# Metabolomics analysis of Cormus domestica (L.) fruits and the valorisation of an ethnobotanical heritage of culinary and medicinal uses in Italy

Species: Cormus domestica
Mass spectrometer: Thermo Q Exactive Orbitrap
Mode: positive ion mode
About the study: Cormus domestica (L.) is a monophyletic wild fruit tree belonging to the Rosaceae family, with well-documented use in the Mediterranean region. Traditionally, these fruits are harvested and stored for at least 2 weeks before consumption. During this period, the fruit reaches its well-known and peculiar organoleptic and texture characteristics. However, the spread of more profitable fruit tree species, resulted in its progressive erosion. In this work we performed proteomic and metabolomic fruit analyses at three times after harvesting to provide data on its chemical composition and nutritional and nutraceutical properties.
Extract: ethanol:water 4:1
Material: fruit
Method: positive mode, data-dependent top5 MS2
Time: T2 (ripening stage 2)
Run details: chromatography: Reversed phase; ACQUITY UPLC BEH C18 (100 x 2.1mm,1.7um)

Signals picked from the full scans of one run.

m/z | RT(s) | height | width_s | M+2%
457.168 | 333 | 2.6e6 | 3 | -
281.136 | 333 | 1.7e6 | 7 | -
441.209 | 333 | 1.3e6 | 4 | -
299.183 | 333 | 9.5e5 | 10 | -
597.230 | 333 | 9.4e5 | 5 | -
387.199 | 334 | 1.9e6 | 15 | -
630.134 | 334 | 1.8e6 | 4 | -
334.063 | 334 | 1.5e6 | 4 | -
258.170 | 334 | 1.4e6 | 3 | -
286.201 | 334 | 1.1e6 | 3 | -
621.179 | 334 | 9.4e5 | 3 | -
70.348 | 334 | 7.7e5 | 3 | -
397.183 | 334 | 7.6e5 | 16 | -
599.197 | 334 | 2.7e6 | 3 | -
325.126 | 334 | 1.2e6 | 5 | -
299.147 | 334 | 1.1e6 | 5 | -
366.212 | 334 | 1.1e6 | 3 | -
194.118 | 334 | 8.3e5 | 20 | -
359.168 | 334 | 8.0e5 | 5 | -
378.248 | 334 | 7.5e5 | 3 | -
557.105 | 334 | 7.0e5 | 4 | -
107.085 | 335 | 4.5e6 | 32 | -
153.127 | 335 | 3.5e6 | 5 | -
129.091 | 335 | 1.2e6 | 4 | -
315.180 | 335 | 8.0e5 | 7 | -
285.168 | 335 | 7.1e5 | 9 | -
271.151 | 336 | 2.3e6 | 5 | -
211.094 | 336 | 2.0e6 | 4 | -
249.109 | 336 | 1.9e6 | 4 | -
343.173 | 336 | 1.4e6 | 15 | -
305.136 | 336 | 8.0e5 | 3 | -
383.167 | 336 | 7.7e5 | 7 | -
235.094 | 336 | 7.4e5 | 5 | -
415.193 | 337 | 2.8e6 | 4 | -
281.172 | 337 | 2.1e6 | 4 | -
257.172 | 337 | 1.6e6 | 4 | -
231.159 | 337 | 6.7e5 | 3 | -
341.157 | 338 | 4.9e6 | 6 | -
435.128 | 338 | 2.5e6 | 3 | -
273.075 | 338 | 2.0e6 | 3 | -
